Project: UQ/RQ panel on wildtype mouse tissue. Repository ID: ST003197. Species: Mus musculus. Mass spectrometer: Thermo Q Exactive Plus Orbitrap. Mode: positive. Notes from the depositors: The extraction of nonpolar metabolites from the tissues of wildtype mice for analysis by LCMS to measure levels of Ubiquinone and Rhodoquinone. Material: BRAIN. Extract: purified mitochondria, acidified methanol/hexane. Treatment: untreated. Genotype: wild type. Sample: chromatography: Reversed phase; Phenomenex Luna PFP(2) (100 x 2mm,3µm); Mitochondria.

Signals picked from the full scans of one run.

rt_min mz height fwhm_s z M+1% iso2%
0.48 752.560 1.5e5 5 - - -
0.48 796.576 1.3e5 4 - - -
0.48 898.730 1.2e5 2 1 61 -
0.48 838.633 1.1e5 1 - - -
0.48 734.570 4.4e6 3 1 43 12
0.48 760.586 2.9e6 3 1 46 -
0.48 786.601 2.6e6 3 - - -
0.48 768.554 2.4e6 6 1 47 14
0.48 788.620 2.1e6 3 1 44 -
0.48 834.603 1.5e6 3 1 53 -
0.48 731.606 1.1e6 6 1 47 11
0.48 900.739 1.0e6 3 1 54 19
0.48 718.538 7.3e5 6 1 44 -
0.48 746.606 5.3e5 3 1 46 26
0.48 758.569 4.9e5 3 1 45 -
0.48 720.591 4.3e5 3 1 42 6
0.48 818.590 3.6e5 3 1 59 -
0.48 806.572 3.4e5 3 1 53 -
0.48 926.755 3.0e5 3 1 62 22
0.48 744.577 2.7e5 6 1 49 -
0.48 801.687 2.7e5 4 1 48 15
0.48 874.729 2.3e5 2 1 54 11
0.48 782.572 2.2e5 5 1 52 -
0.48 854.569 1.6e5 4 1 54 -
0.48 777.560 1.1e5 6 1 68 25
0.49 686.313 3.4e5 1 1 33 22
0.49 907.424 1.9e5 1 - - -
0.49 608.386 1.1e5 2 1 33 -
0.50 836.528 4.7e5 3 - - -
0.51 720.296 4.9e5 2 1 38 20
0.51 698.314 1.5e5 1 1 34 -
0.51 958.390 1.4e5 1 1 44 25
0.52 737.285 3.3e6 1 1 31 22
0.52 715.304 2.4e6 1 1 31 20
0.52 975.383 1.4e6 1 1 40 30
0.52 769.223 9.4e5 1 1 34 46
0.52 753.251 5.3e5 1 1 37 25
0.52 953.401 4.4e5 1 1 42 25
0.52 972.669 1.6e5 1 1 60 20
0.52 773.220 1.8e5 1 1 36 -
0.52 759.265 2.0e5 1 - - -
0.52 791.206 1.4e5 2 - - -
0.63 652.537 3.2e5 112 - - -
0.64 750.540 1.4e5 35 - - -
0.64 788.613 5.4e5 3 - - -
0.65 792.555 6.5e6 35 1 50 15
0.66 838.538 1.3e5 7 - - -
0.71 747.611 1.2e5 32 - - -
0.71 735.573 8.9e5 98 1 26 5
0.71 788.626 8.8e5 15 1 44 -
0.71 810.605 8.4e5 78 1 51 -
0.71 834.612 5.1e5 50 1 53 -
0.71 784.599 1.4e5 9 1 50 -
0.71 818.593 1.3e5 62 1 59 -
0.72 906.605 3.4e5 204 - - -
0.73 904.591 9.5e5 199 1 54 -
0.73 928.592 3.8e5 160 1 56 25
0.73 889.577 1.8e5 204 1 41 16
0.73 651.534 6.8e5 109 - - -
0.73 907.612 1.5e5 205 - - -
0.73 653.545 1.2e5 158 - - -
0.75 830.505 1.2e5 4 - - -
0.75 910.548 1.3e5 164 - - -
0.79 959.613 1.2e5 2 1 50 15
0.87 840.555 1.1e5 54 1 47 -
0.89 796.557 1.7e5 2 - - -
0.90 768.554 4.0e6 67 1 48 13
0.90 751.514 4.0e5 2 1 72 -
0.90 773.491 1.7e5 2 - - -
0.91 788.613 5.4e5 3 - - -
0.93 708.491 1.6e5 2 1 42 11
0.95 664.462 2.3e5 2 1 36 -
0.97 732.612 4.3e5 24 1 26 -
0.98 620.437 2.4e5 2 1 36 9
0.98 788.627 6.3e5 11 - - -
1.05 688.521 3.9e5 2 1 38 10
1.05 718.539 9.8e5 70 - - -
1.05 788.613 5.6e5 2 - - -
1.07 838.535 1.3e5 114 - - -
1.08 644.494 5.0e5 2 1 37 8
1.08 618.349 3.3e5 2 1 30 7
1.08 623.304 1.4e5 2 1 33 10
1.11 788.614 5.9e5 2 - - -
1.11 600.468 4.5e5 2 1 43 9
1.11 719.542 4.3e5 71 - - -
1.14 790.543 4.1e5 198 - - -
1.17 788.627 6.2e5 5 - - -
1.19 702.538 1.4e5 3 - - -
1.24 658.510 1.8e5 3 1 36 -
1.25 788.627 6.0e5 11 - - -
1.27 733.616 1.3e5 117 - - -
1.27 788.612 5.6e5 1 - - -
1.28 614.484 2.0e5 3 1 38 -
1.29 731.607 1.1e6 133 - - -
1.31 804.601 1.1e5 3 - - -
1.34 732.611 5.0e5 103 - - -
1.38 604.536 1.1e5 198 - - -
1.39 791.552 2.1e5 200 - - -
1.40 716.552 2.3e5 3 1 43 -
1.45 672.526 3.3e5 3 1 41 10
1.45 603.534 2.6e5 204 - - -
1.47 788.627 6.2e5 1 - - -
1.49 788.627 5.7e5 1 - - -
1.52 744.554 1.5e6 81 - - -
1.58 788.627 5.9e5 1 - - -
1.60 774.600 1.2e5 5 1 49 -
1.60 745.558 7.1e5 78 - - -
1.61 788.612 5.6e5 4 - - -
1.65 730.569 1.2e5 4 - - -
1.72 686.542 1.6e5 3 1 39 15
1.77 788.612 5.6e5 9 - - -
1.78 642.515 1.9e5 4 1 39 14
1.84 776.559 1.7e6 98 - - -
1.94 777.562 8.9e5 98 - - -
2.00 789.615 2.4e5 1 - - -
2.07 789.614 2.4e5 2 - - -
2.12 788.612 6.0e5 4 - - -
2.17 756.553 1.9e5 5 1 45 -
2.17 798.538 1.2e5 82 1 52 -
2.17 788.626 7.3e5 8 - - -
2.17 784.598 1.6e5 9 - - -
2.18 789.632 3.3e5 26 - - -
2.23 788.612 5.6e5 23 - - -
2.42 789.633 2.3e5 3 - - -
2.50 789.615 2.2e5 2 - - -
2.52 789.634 2.3e5 2 - - -
2.52 834.591 1.8e5 1 - - -
2.55 789.615 2.2e5 1 - - -
2.66 834.613 3.9e5 10 - - -
2.66 808.588 2.7e5 6 - - -
2.66 782.570 2.3e5 6 1 44 -
2.66 756.553 2.1e5 6 1 47 -
2.67 788.625 8.5e5 7 1 46 -
2.67 784.597 1.6e5 9 1 45 -
2.67 809.589 1.2e5 6 - - -
2.67 926.763 1.1e5 3 - - -
2.90 788.626 6.4e5 5 - - -
2.91 789.632 2.8e5 11 - - -
2.91 784.600 1.1e5 5 - - -
2.91 834.615 2.5e5 11 - - -
2.98 789.615 2.2e5 29 - - -
2.99 834.591 1.7e5 4 - - -
3.08 834.618 1.6e5 4 - - -
3.44 789.633 2.2e5 9 - - -
3.86 630.551 1.7e5 204 1 31 -
3.89 812.533 1.3e6 199 - - -
3.90 836.532 5.5e5 75 - - -
3.94 753.564 3.6e5 18 - - -
3.94 750.536 1.5e5 16 1 45 -
3.95 786.601 5.2e6 9 1 47 -
3.95 734.570 3.8e6 9 1 44 11
3.95 788.617 3.4e6 9 1 43 10
3.95 760.585 2.9e6 9 1 46 -
3.95 815.701 2.3e6 12 1 49 15
3.95 810.601 2.1e6 9 1 47 -
3.95 792.580 1.5e6 11 1 52 -
3.95 762.606 1.5e6 9 1 39 -
3.95 813.679 1.4e6 10 - - -
3.95 834.602 1.3e6 9 1 50 -
3.95 746.607 1.0e6 10 1 46 27
3.95 812.615 8.6e5 2 - - -
3.95 820.620 8.6e5 9 1 52 21
3.95 782.569 6.7e5 6 1 45 -
3.95 720.591 6.6e5 9 1 46 -
3.95 926.757 6.3e5 10 1 56 17
3.95 756.552 5.6e5 5 1 40 -
3.95 828.550 5.3e5 5 1 53 28
3.95 758.569 5.3e5 9 1 46 -
3.95 784.590 4.5e5 7 1 43 -
3.95 832.582 4.4e5 10 1 51 -
3.95 818.596 3.2e5 10 1 55 -
3.95 801.692 2.7e5 12 1 54 -
3.95 838.661 2.7e5 7 1 57 -
3.95 922.723 2.5e5 5 1 52 -
3.95 764.625 2.4e5 5 - - -
3.95 837.672 2.1e5 4 - - -
3.95 924.742 1.7e5 9 1 50 -
3.95 856.584 1.7e5 6 1 54 41
3.95 862.637 1.6e5 10 1 51 -
3.95 950.758 1.6e5 10 1 57 -
3.95 733.624 1.4e5 8 - - -
3.95 952.772 1.2e5 10 1 62 18
3.95 884.745 1.1e5 10 1 56 99
3.95 742.574 1.1e5 5 1 50 -
3.95 842.591 1.1e5 5 1 47 -
3.96 806.569 4.5e6 10 1 50 -
3.96 900.741 1.9e6 10 1 58 19
3.96 814.698 7.7e5 5 - - -
3.96 874.727 4.1e5 10 1 56 16
3.96 898.731 2.0e5 9 1 58 -
3.96 858.733 1.5e5 10 1 52 -
3.96 872.717 1.4e5 9 1 55 -
3.96 976.777 1.3e5 10 1 62 35
3.96 800.623 1.3e5 10 - - -
3.96 864.657 1.1e5 9 1 55 -
3.97 778.574 6.1e5 19 1 49 39
3.97 770.572 3.8e5 15 - - -
3.97 766.554 2.4e5 18 1 44 -
3.98 728.560 1.7e6 18 1 47 -
3.98 702.544 4.7e5 116 1 46 -
3.98 791.550 1.3e5 6 - - -
3.99 704.558 2.3e5 16 1 37 -
4.00 836.516 2.3e6 4 1 52 15
4.00 752.559 6.9e5 20 - - -
4.00 771.582 1.5e5 16 - - -
4.01 754.573 3.4e5 16 1 46 -
4.01 764.609 1.4e5 5 1 28 -
4.02 730.569 3.3e5 17 - - -
4.04 796.591 3.6e5 12 1 48 -
4.07 738.504 2.1e5 7 1 50 -
4.08 744.598 1.4e6 2 1 50 -
4.08 726.590 7.7e5 2 1 46 -
4.08 675.676 1.5e5 2 - - -
4.09 678.481 1.3e5 18 1 46 -
4.10 628.196 2.4e6 2 1 60 45
4.11 634.454 1.3e5 15 - - -
4.11 840.527 1.1e5 3 1 49 -
4.13 648.390 2.3e5 4 1 45 -
4.13 716.550 1.4e5 16 1 46 -
4.16 728.606 9.9e5 2 1 47 -
4.16 710.599 3.4e5 4 - - -
4.16 672.520 2.1e5 10 1 46 -
4.16 628.499 1.5e5 13 - - -
4.17 750.589 4.4e5 3 1 57 -
4.17 722.505 1.3e5 9 - - -
4.19 642.509 1.4e5 14 - - -
4.19 706.522 1.3e5 14 1 46 -
4.19 648.482 1.2e5 12 2 56 -
4.22 603.457 1.7e5 13 - - -
4.22 856.514 1.3e5 9 1 61 -
4.24 702.215 2.4e6 2 1 65 53
4.24 632.395 1.3e6 2 1 43 -
4.24 615.369 9.8e5 2 1 43 -
4.24 632.987 1.8e5 12 1 18 -
4.24 708.488 1.7e5 22 - - -
4.24 603.967 1.4e5 12 - - -
4.24 677.504 1.1e5 4 2 73 -
4.25 794.611 5.9e5 4 1 46 -
4.25 772.632 5.1e5 4 1 47 -
4.25 934.566 2.4e5 6 1 64 22
4.25 764.561 1.2e5 10 - - -
4.26 754.626 3.2e5 4 1 45 19
4.27 690.527 3.2e5 10 2 76 -
4.27 661.508 3.2e5 10 - - -
4.27 632.486 2.4e5 12 - - -
4.27 720.551 1.8e5 10 - - -
4.28 746.580 1.3e5 6 1 57 -
4.29 798.649 5.0e5 5 1 53 -
4.29 780.638 3.2e5 6 1 50 -
4.29 846.642 2.4e5 4 1 56 -
4.29 825.671 1.5e5 4 - - -
4.30 820.627 5.3e5 6 1 53 -
4.31 962.633 5.6e5 5 1 65 23
4.31 656.509 2.4e5 6 1 54 -
4.31 644.500 1.8e5 20 - - -
4.31 700.544 1.2e5 14 1 60 -
4.31 838.633 1.1e5 9 1 50 -
4.31 728.572 1.1e5 12 - - -
4.32 804.636 5.3e5 3 1 53 -
4.32 662.008 2.1e5 11 2 61 -
4.32 764.653 2.1e5 2 1 48 -
4.32 710.493 1.6e5 3 - - -
4.32 900.755 1.6e5 3 - - -
4.32 691.532 1.4e5 11 - - -
4.33 647.420 2.9e5 2 1 41 -
4.33 619.412 2.8e5 2 - - -
4.33 615.370 2.2e5 3 1 43 -
4.33 620.437 1.9e5 30 - - -
4.35 719.548 3.1e5 9 2 79 -
4.35 768.649 1.2e5 6 1 49 -
4.36 695.444 6.2e5 2 - - -
4.36 712.468 5.8e5 2 - - -
4.36 830.646 5.3e5 4 1 52 -
4.36 749.070 2.4e5 8 1 27 -
4.36 778.091 2.3e5 7 1 23 8
4.36 790.668 1.6e5 3 - - -
4.37 696.474 2.2e6 2 1 46 -
4.37 724.506 7.9e5 2 1 51 -
4.37 611.366 2.3e5 2 - - -
4.37 752.522 1.7e5 4 - - -
4.38 679.450 4.5e6 3 - - -
4.38 776.234 2.1e6 2 1 71 61
4.38 812.664 3.2e5 5 1 53 -
4.38 834.642 3.0e5 5 - - -
4.38 835.639 2.7e5 7 1 53 -
4.38 806.605 2.6e5 4 2 75 -
4.38 794.652 2.2e5 3 - - -
4.39 779.559 4.2e5 3 - - -
4.39 777.588 3.0e5 9 - - -
4.39 754.544 1.7e5 3 - - -
4.39 836.131 1.3e5 6 2 107 -
4.39 606.540 1.1e5 2 - - -
4.40 774.609 5.6e5 3 - - -
4.40 786.603 1.3e5 5 - - -
4.41 848.658 1.4e6 6 1 57 20
4.41 864.636 4.7e5 4 1 56 31
4.41 807.600 1.6e5 2 - - -
4.41 647.621 1.3e5 3 - - -
4.43 838.615 2.7e5 3 1 55 -
4.44 602.491 1.4e5 3 - - -
4.46 647.423 2.3e6 2 1 44 -
4.46 726.480 2.6e5 4 - - -
4.46 623.384 1.6e5 2 1 41 -
4.46 710.455 1.6e5 3 - - -
4.46 678.590 1.1e5 4 - - -
4.47 649.403 1.5e6 3 1 45 11
4.47 694.459 3.2e5 4 1 49 -
4.48 978.763 2.1e5 4 1 54 51
4.48 740.566 2.1e5 2 1 45 -
4.48 953.756 1.6e5 3 - - -
4.48 722.497 1.4e5 3 - - -
4.48 609.596 1.3e5 3 - - -
4.48 934.735 1.2e5 2 1 70 -
4.49 760.630 5.3e6 2 1 49 -
4.49 765.586 1.4e6 4 - - -
4.49 855.742 1.3e6 2 - - -
4.49 666.427 4.4e5 2 - - -
4.49 672.538 4.2e5 3 1 41 -
4.49 663.451 4.0e5 20 - - -
4.49 729.419 3.2e5 45 - - -
4.49 664.458 3.1e5 26 - - -
4.49 736.637 2.3e5 2 - - -
4.49 608.570 1.7e5 2 - - -
4.49 791.597 1.4e5 4 - - -
4.49 712.571 1.4e5 4 1 61 -
4.49 716.538 1.4e5 3 - - -
4.49 686.398 1.4e5 29 - - -
4.49 850.256 1.4e5 2 1 73 -
4.49 896.729 1.3e5 5 - - -
4.49 680.611 1.2e5 9 - - -
4.49 958.733 1.2e5 2 - - -
4.50 730.558 2.3e5 3 1 59 -
4.50 624.575 2.1e5 2 1 50 -
4.50 890.642 1.2e5 6 - - -
4.50 992.756 1.1e5 3 - - -
4.51 810.682 6.5e7 4 1 52 16
4.51 832.663 5.5e7 4 1 54 16
4.51 792.672 2.7e7 4 1 53 15
4.51 630.618 8.6e6 4 1 46 12
4.51 648.629 3.9e6 4 1 46 -
4.51 612.608 1.0e6 5 1 47 27
4.51 832.404 4.8e5 3 - - -
4.51 810.367 4.6e5 4 1 59 -
4.51 832.338 4.2e5 4 1 47 -
4.51 811.000 4.0e5 4 - - -
4.51 818.644 3.8e5 6 - - -
4.51 810.432 3.7e5 3 1 63 -
4.51 792.368 1.9e5 3 - - -
4.51 810.276 1.8e5 3 - - -
4.51 859.722 1.7e5 4 - - -
4.51 832.243 1.6e5 3 - - -
4.51 639.386 1.3e5 2 - - -
4.51 872.720 1.2e5 6 - - -
4.52 784.667 1.1e7 4 1 48 12
4.52 822.641 8.7e6 3 1 52 28
4.52 848.649 7.8e6 4 1 55 -
4.52 806.658 7.4e6 3 - - -
4.52 800.662 6.5e6 5 1 52 61
4.52 766.659 4.4e6 3 1 51 16
4.52 808.674 4.1e6 5 1 46 -
4.52 826.676 4.0e6 5 1 54 -
4.52 783.658 3.2e6 3 - - -
4.52 634.616 2.2e6 4 1 47 12
4.52 604.604 1.6e6 3 - - -
4.52 620.598 1.5e6 4 1 55 -
4.52 900.743 1.2e6 5 1 60 -
4.52 852.638 1.0e6 3 1 47 -
4.52 862.670 1.0e6 4 1 52 -
4.52 646.615 8.0e5 4 1 49 -
4.52 840.691 7.8e5 5 1 52 -
4.52 652.626 7.5e5 3 1 38 -
4.52 734.569 7.5e5 3 1 44 -
4.52 622.612 7.4e5 4 1 30 -
4.52 640.623 7.0e5 5 1 40 -
4.52 616.604 5.0e5 4 1 38 20
4.52 638.607 4.6e5 3 - - -
4.52 685.392 4.5e5 29 - - -
4.52 904.573 4.4e5 3 - - -
4.52 641.367 3.9e5 45 1 46 17
4.52 664.623 3.6e5 3 - - -
4.52 832.994 2.9e5 5 - - -
4.52 666.637 2.7e5 4 1 45 -
4.52 902.583 2.5e5 2 - - -
4.52 843.625 2.3e5 3 - - -
4.52 895.725 2.0e5 5 - - -
4.52 843.142 1.6e5 2 - - -
4.52 730.423 1.2e5 34 1 41 -
4.53 836.658 1.4e7 3 1 53 17
4.53 814.677 1.1e7 4 1 52 16
4.53 796.668 9.9e6 3 1 53 17
4.53 807.592 6.6e6 2 - - -
4.53 839.654 6.8e5 3 - - -
4.53 728.560 4.8e5 3 1 46 -
4.53 628.602 1.2e5 6 - - -
4.53 721.463 1.1e5 2 - - -
4.54 781.580 7.8e6 3 - - -
4.54 776.628 3.7e6 3 1 47 -
4.54 813.696 2.8e6 5 - - -
4.54 828.688 2.2e6 5 1 45 -
4.54 658.539 1.8e6 3 1 51 22
